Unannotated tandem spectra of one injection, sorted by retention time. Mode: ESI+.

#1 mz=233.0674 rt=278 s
<mz>229.029</mz><i>999</i>
<mz>98.985</mz><i>860</i>
<mz>209.063</mz><i>805</i>
<mz>191.139</mz><i>777</i>
<mz>218.020</mz><i>749</i>
<mz>106.035</mz><i>693</i>
<mz>175.972</mz><i>693</i>
<mz>218.071</mz><i>693</i>
<mz>220.082</mz><i>693</i>
<mz>105.035</mz><i>638</i>
<mz>214.964</mz><i>555</i>
<mz>229.932</mz><i>527</i>
<mz>215.028</mz><i>444</i>

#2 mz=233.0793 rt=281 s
<mz>233.079</mz><i>999</i>
<mz>105.037</mz><i>295</i>
<mz>209.068</mz><i>206</i>
<mz>178.977</mz><i>74</i>
<mz>158.106</mz><i>66</i>
<mz>221.009</mz><i>55</i>
<mz>220.027</mz><i>47</i>

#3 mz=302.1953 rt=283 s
<mz>130.049</mz><i>999</i>
<mz>302.196</mz><i>910</i>
<mz>190.070</mz><i>767</i>
<mz>131.055</mz><i>136</i>
<mz>191.070</mz><i>96</i>
<mz>209.789</mz><i>50</i>
<mz>243.036</mz><i>46</i>
<mz>267.189</mz><i>46</i>
<mz>172.058</mz><i>44</i>
<mz>249.185</mz><i>40</i>
<mz>102.055</mz><i>38</i>
<mz>100.040</mz><i>37</i>
<mz>149.096</mz><i>37</i>
<mz>228.980</mz><i>37</i>

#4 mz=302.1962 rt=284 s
<mz>302.199</mz><i>999</i>
<mz>130.051</mz><i>893</i>
<mz>190.070</mz><i>787</i>
<mz>286.170</mz><i>148</i>
<mz>261.281</mz><i>130</i>
<mz>144.068</mz><i>125</i>
<mz>235.086</mz><i>114</i>
<mz>273.294</mz><i>109</i>
<mz>285.996</mz><i>93</i>
<mz>133.108</mz><i>85</i>
<mz>112.024</mz><i>74</i>
<mz>265.914</mz><i>74</i>
<mz>271.118</mz><i>74</i>
<mz>300.231</mz><i>74</i>

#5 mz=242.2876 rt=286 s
<mz>200.966</mz><i>999</i>
<mz>218.971</mz><i>878</i>
<mz>132.967</mz><i>848</i>
<mz>105.032</mz><i>787</i>
<mz>176.958</mz><i>787</i>
<mz>170.008</mz><i>757</i>
<mz>160.938</mz><i>697</i>
<mz>179.194</mz><i>575</i>
<mz>223.133</mz><i>484</i>

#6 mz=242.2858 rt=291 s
<mz>242.284</mz><i>999</i>
<mz>125.058</mz><i>116</i>
<mz>188.988</mz><i>92</i>
<mz>215.022</mz><i>89</i>
<mz>123.082</mz><i>70</i>
<mz>142.944</mz><i>70</i>
<mz>232.078</mz><i>67</i>
<mz>234.112</mz><i>67</i>
<mz>169.198</mz><i>64</i>
<mz>188.915</mz><i>64</i>
<mz>148.118</mz><i>61</i>
<mz>160.937</mz><i>55</i>
<mz>201.980</mz><i>55</i>

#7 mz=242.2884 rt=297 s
<mz>98.069</mz><i>999</i>
<mz>147.007</mz><i>871</i>
<mz>227.050</mz><i>846</i>
<mz>132.978</mz><i>820</i>
<mz>95.047</mz><i>769</i>
<mz>199.983</mz><i>743</i>
<mz>210.907</mz><i>615</i>
<mz>219.951</mz><i>615</i>
<mz>229.105</mz><i>615</i>
<mz>105.031</mz><i>538</i>
<mz>142.954</mz><i>538</i>
<mz>236.098</mz><i>538</i>
<mz>207.138</mz><i>513</i>
<mz>178.957</mz><i>461</i>

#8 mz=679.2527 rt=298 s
<mz>365.133</mz><i>999</i>
<mz>337.102</mz><i>430</i>
<mz>366.140</mz><i>135</i>
<mz>338.111</mz><i>86</i>
<mz>664.453</mz><i>44</i>
<mz>334.091</mz><i>39</i>
<mz>339.100</mz><i>37</i>
<mz>620.077</mz><i>37</i>
<mz>115.963</mz><i>33</i>
<mz>367.143</mz><i>32</i>
<mz>340.828</mz><i>31</i>
<mz>485.881</mz><i>31</i>
<mz>183.039</mz><i>29</i>
<mz>272.848</mz><i>29</i>

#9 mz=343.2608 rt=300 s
<mz>163.076</mz><i>999</i>
<mz>105.032</mz><i>154</i>
<mz>161.094</mz><i>106</i>
<mz>164.080</mz><i>85</i>
<mz>343.262</mz><i>79</i>
<mz>325.256</mz><i>77</i>
<mz>133.068</mz><i>34</i>
<mz>319.988</mz><i>34</i>
<mz>325.181</mz><i>34</i>
<mz>319.163</mz><i>33</i>
<mz>269.957</mz><i>32</i>
<mz>341.229</mz><i>31</i>
<mz>249.064</mz><i>30</i>
<mz>149.063</mz><i>29</i>

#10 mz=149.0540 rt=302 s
<mz>105.033</mz><i>999</i>
<mz>121.026</mz><i>116</i>
<mz>125.941</mz><i>81</i>
<mz>123.024</mz><i>73</i>

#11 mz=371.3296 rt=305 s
<mz>268.263</mz><i>999</i>
<mz>123.123</mz><i>152</i>
<mz>345.204</mz><i>146</i>
<mz>308.874</mz><i>112</i>
<mz>197.012</mz><i>106</i>
<mz>318.871</mz><i>93</i>
<mz>256.932</mz><i>89</i>
<mz>274.894</mz><i>79</i>
<mz>269.269</mz><i>76</i>
<mz>215.022</mz><i>73</i>
<mz>317.022</mz><i>69</i>
<mz>336.111</mz><i>69</i>
<mz>348.425</mz><i>69</i>
<mz>371.325</mz><i>69</i>

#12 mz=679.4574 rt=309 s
<mz>365.137</mz><i>999</i>
<mz>337.103</mz><i>310</i>
<mz>679.460</mz><i>301</i>
<mz>366.138</mz><i>207</i>
<mz>338.107</mz><i>144</i>
<mz>243.093</mz><i>37</i>
<mz>335.110</mz><i>29</i>
<mz>247.188</mz><i>28</i>
<mz>663.055</mz><i>28</i>
<mz>280.026</mz><i>27</i>
<mz>376.934</mz><i>26</i>
<mz>364.730</mz><i>23</i>
<mz>307.161</mz><i>23</i>
<mz>206.943</mz><i>21</i>

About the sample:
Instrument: maXis
Run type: blank
Title: Danone fermentation study
MassIVE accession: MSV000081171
